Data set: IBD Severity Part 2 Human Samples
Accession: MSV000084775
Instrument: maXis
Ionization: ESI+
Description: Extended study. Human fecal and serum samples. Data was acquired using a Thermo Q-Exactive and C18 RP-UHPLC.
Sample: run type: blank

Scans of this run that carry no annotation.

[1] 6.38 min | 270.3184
84.9598 [3]  102.1283 [7]  158.9344 [3]  184.2046 [9]  186.2223 [64]  187.2257 [8]  270.3170 [100]

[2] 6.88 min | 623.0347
331.9561 [5]  351.9612 [5]  393.9720 [13]  413.9774 [9]  415.9752 [10]  455.9862 [14]  457.9824 [5]  475.9942 [15]  477.9912 [32]  478.9908 [4]  540.0071 [88]  541.0087 [11]  558.0176 [29]  623.0322 [100]

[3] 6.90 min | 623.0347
331.9557 [6]  351.9614 [5]  393.9709 [12]  413.9782 [9]  415.9733 [12]  455.9889 [12]  457.9824 [3]  475.9946 [16]  477.9911 [28]  540.0063 [78]  541.0111 [8]  558.0169 [25]  623.0328 [100]

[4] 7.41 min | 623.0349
291.9427 [4]  331.9553 [6]  351.9605 [5]  393.9701 [13]  413.9762 [7]  415.9738 [12]  455.9888 [13]  457.9852 [4]  475.9933 [18]  477.9894 [30]  478.9854 [4]  540.0065 [83]  541.0103 [11]  558.0174 [22]  623.0311 [100]

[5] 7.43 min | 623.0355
331.9534 [8]  351.9611 [6]  393.9711 [17]  413.9757 [9]  415.9742 [9]  455.9890 [15]  457.9826 [4]  475.9937 [15]  477.9897 [33]  540.0063 [80]  541.0112 [10]  558.0172 [22]  559.0237 [3]  623.0322 [100]

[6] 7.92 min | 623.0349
289.9458 [4]  331.9536 [6]  333.9516 [4]  351.9607 [5]  353.9576 [4]  393.9715 [18]  395.9701 [3]  413.9749 [8]  415.9709 [9]  455.9857 [15]  457.9836 [6]  475.9952 [18]  477.9901 [30]  540.0062 [84]  541.0058 [11]  558.0171 [26]  559.0208 [4]  623.0319 [100]

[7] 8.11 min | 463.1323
167.0537 [7]  207.0327 [17]  208.0336 [7]  223.0644 [52]  224.0645 [10]  225.0438 [100]  226.0445 [16]  227.0450 [12]  266.9986 [9]  281.0516 [43]  282.0519 [9]  283.0309 [15]  283.0665 [4]  285.0095 [10]  297.0812 [8]  299.0630 [81]  300.0653 [35]  301.0654 [10]  302.0670 [5]  355.0690 [7]  357.0664 [4]

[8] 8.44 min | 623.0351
331.9548 [5]  351.9626 [5]  393.9708 [11]  413.9795 [6]  415.9732 [7]  455.9899 [8]  475.9948 [13]  477.9898 [26]  540.0077 [69]  541.0114 [10]  558.0175 [20]  623.0320 [100]

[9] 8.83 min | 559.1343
167.0644 [2]  205.0794 [1]  223.0638 [2]  224.0631 [3]  225.0545 [2]  251.1283 [1]  281.0531 [1]  286.0118 [3]  299.0637 [3]  300.0634 [3]  301.0626 [2]  356.0657 [2]  357.0729 [3]  358.0607 [2]  373.0986 [2]  556.5118 [1]  559.1312 [100]

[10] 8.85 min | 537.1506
73.0477 [25]  91.0578 [14]  149.0454 [5]  207.0319 [5]  209.0142 [4]  223.0645 [35]  224.0665 [11]  225.0441 [39]  266.9999 [23]  268.9973 [8]  269.9766 [5]  281.0522 [16]  285.0115 [51]  286.0103 [14]  287.0085 [15]  297.0826 [8]  298.0828 [6]  299.0641 [40]  300.0670 [18]  301.0584 [6]  303.0253 [4]  341.0209 [6]  355.0725 [100]  356.0733 [30]  357.0660 [30]  371.0992 [19]  497.2734 [7]  498.2879 [5]

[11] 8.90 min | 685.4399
80.9490 [5]  353.2856 [25]  354.2928 [4]  367.2663 [6]  643.5878 [6]  683.2850 [5]  685.4338 [100]

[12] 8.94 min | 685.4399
181.0807 [4]  216.9324 [5]  331.2992 [4]  352.2403 [4]  353.2800 [9]  685.4360 [100]

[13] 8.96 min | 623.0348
289.9460 [3]  331.9545 [7]  351.9603 [4]  353.9589 [3]  393.9720 [12]  395.9672 [3]  413.9797 [9]  415.9729 [8]  455.9876 [10]  475.9954 [12]  477.9893 [31]  540.0073 [74]  541.0079 [9]  558.0184 [24]  623.0324 [100]

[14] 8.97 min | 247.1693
83.0628 [11]  100.9737 [7]  116.9708 [7]  124.0881 [100]  125.0938 [9]  134.9841 [7]  148.0897 [17]

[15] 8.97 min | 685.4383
80.9494 [5]  171.0153 [6]  179.1250 [4]  280.8973 [4]  353.2835 [20]  373.1277 [4]  685.4409 [100]

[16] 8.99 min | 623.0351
289.9474 [3]  331.9567 [7]  351.9622 [4]  393.9725 [15]  395.9688 [3]  413.9780 [10]  415.9730 [9]  455.9857 [11]  457.9832 [5]  475.9944 [14]  477.9898 [25]  478.9915 [4]  540.0059 [78]  541.0090 [8]  558.0161 [25]  559.0235 [4]  623.0314 [100]

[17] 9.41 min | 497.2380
80.9486 [66]  82.9454 [34]  123.0425 [100]  151.0742 [20]  158.9669 [22]  162.9097 [23]  171.0164 [23]  177.0879 [19]  181.0848 [45]  184.8900 [25]  197.0808 [47]  226.9511 [34]  235.1332 [21]  237.1114 [53]  244.8468 [20]  251.1289 [27]  267.1238 [27]  284.8205 [24]  291.1549 [21]  295.1509 [38]  336.8077 [20]  363.1840 [20]  381.8022 [23]  408.7929 [25]  426.8029 [29]  441.2116 [20]  494.5654 [49]  495.2581 [58]

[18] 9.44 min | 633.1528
225.0597 [5]  226.9514 [3]  277.1397 [2]  284.8354 [3]  355.0643 [4]  356.0645 [4]  357.0698 [5]  358.0684 [4]  360.0312 [3]  361.0224 [3]  371.1012 [3]  374.1051 [4]  435.2353 [3]  591.3124 [3]  631.4544 [3]  633.1504 [100]

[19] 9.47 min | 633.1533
73.0476 [1]  91.0592 [1]  167.0554 [1]  223.0645 [3]  224.0625 [2]  225.0439 [2]  225.0611 [2]  226.0466 [1]  227.0426 [1]  267.9935 [1]  269.0005 [1]  283.0472 [1]  285.0135 [3]  287.0062 [2]  288.0166 [1]  299.0601 [1]  300.0586 [1]  301.0562 [1]  343.0179 [1]  355.0731 [2]  356.0685 [2]  357.0695 [6]  358.0715 [3]  359.0681 [1]  361.0271 [1]  373.0961 [2]  431.1007 [1]  633.1508 [100]

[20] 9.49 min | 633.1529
147.0674 [1]  223.0663 [2]  224.0654 [1]  225.0612 [1]  226.0634 [1]  227.0412 [1]  268.9944 [1]  281.0544 [1]  285.0110 [1]  286.0133 [2]  287.0069 [1]  299.0612 [1]  300.0612 [1]  301.0639 [2]  302.0581 [1]  303.0213 [1]  303.0663 [1]  355.0697 [3]  356.0705 [3]  357.0679 [5]  358.0638 [1]  359.0313 [1]  361.0255 [2]  362.0320 [1]  372.1015 [1]  373.0950 [2]  375.0868 [1]  633.1497 [100]

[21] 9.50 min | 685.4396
123.0428 [4]  181.0861 [4]  266.9977 [3]  366.7723 [5]  391.3148 [3]  519.2559 [3]  683.3600 [3]  683.4150 [3]  685.4370 [100]

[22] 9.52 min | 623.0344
289.9438 [3]  331.9533 [6]  351.9625 [6]  353.9556 [4]  393.9694 [13]  413.9783 [9]  415.9734 [10]  455.9872 [13]  457.9846 [4]  475.9939 [16]  477.9895 [27]  540.0065 [76]  541.0101 [9]  558.0174 [25]  559.0189 [4]  623.0312 [100]

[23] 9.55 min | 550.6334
123.0430 [6]  265.1414 [6]  305.1652 [6]  347.3072 [7]  487.2980 [6]  547.3382 [8]  547.4898 [6]  548.4955 [6]  550.6294 [100]

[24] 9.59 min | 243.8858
107.0605 [7]  116.9755 [5]  124.0869 [100]  133.9781 [8]  148.0872 [23]  165.1143 [6]  192.8743 [11]  210.8851 [9]  211.8837 [6]  212.8842 [8]  220.8846 [6]

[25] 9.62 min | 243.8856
115.9648 [15]  117.9596 [4]  124.0874 [100]  133.9764 [9]  148.0900 [23]  185.0813 [6]  192.8753 [7]  202.8717 [5]  204.8613 [5]  210.8879 [9]  227.8845 [5]  228.8957 [12]  230.8821 [4]  232.8530 [4]

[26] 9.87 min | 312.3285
69.0715 [6]  79.0586 [7]  83.0875 [6]  88.0773 [31]  95.0858 [6]  97.1023 [6]  100.0745 [5]  102.0935 [21]  107.0863 [5]  114.0920 [8]  116.1090 [10]  130.1247 [5]  135.1231 [4]  149.1338 [9]  186.8861 [7]  218.8735 [5]  312.3285 [100]

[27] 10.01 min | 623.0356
331.9568 [6]  351.9585 [5]  393.9706 [13]  413.9769 [7]  415.9727 [7]  455.9876 [11]  457.9854 [5]  475.9920 [14]  477.9899 [30]  478.9936 [3]  540.0061 [79]  541.0121 [8]  558.0183 [24]  559.0190 [3]  623.0314 [100]

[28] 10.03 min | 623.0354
331.9552 [7]  351.9565 [4]  393.9702 [13]  413.9759 [10]  415.9733 [10]  455.9887 [15]  457.9864 [6]  475.9932 [15]  477.9912 [31]  540.0068 [85]  541.0076 [9]  558.0168 [31]  623.0316 [100]

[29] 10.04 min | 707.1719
167.0542 [1]  223.0680 [3]  224.0638 [1]  225.0628 [1]  268.9947 [1]  281.0504 [1]  284.8156 [1]  286.0088 [1]  287.0019 [2]  299.0593 [2]  299.0914 [1]  311.1480 [1]  343.0134 [1]  355.0694 [3]  356.0656 [1]  357.0730 [3]  360.0258 [1]  361.0462 [1]  362.0277 [1]  371.1078 [1]  431.0961 [1]  551.3166 [1]  707.1685 [100]

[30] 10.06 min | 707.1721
73.0474 [1]  167.0553 [1]  223.0651 [2]  224.0640 [1]  225.0537 [1]  282.0519 [1]  285.0079 [2]  287.0087 [1]  299.0579 [1]  300.0638 [1]  301.0667 [1]  302.0613 [1]  341.0289 [1]  355.0706 [3]  356.0696 [2]  357.0677 [5]  358.0654 [2]  359.0371 [1]  360.0255 [1]  361.0276 [3]  362.0309 [1]  371.1024 [1]  372.0988 [1]  373.1020 [1]  429.0869 [1]  430.0881 [1]  431.0942 [1]  707.1682 [100]
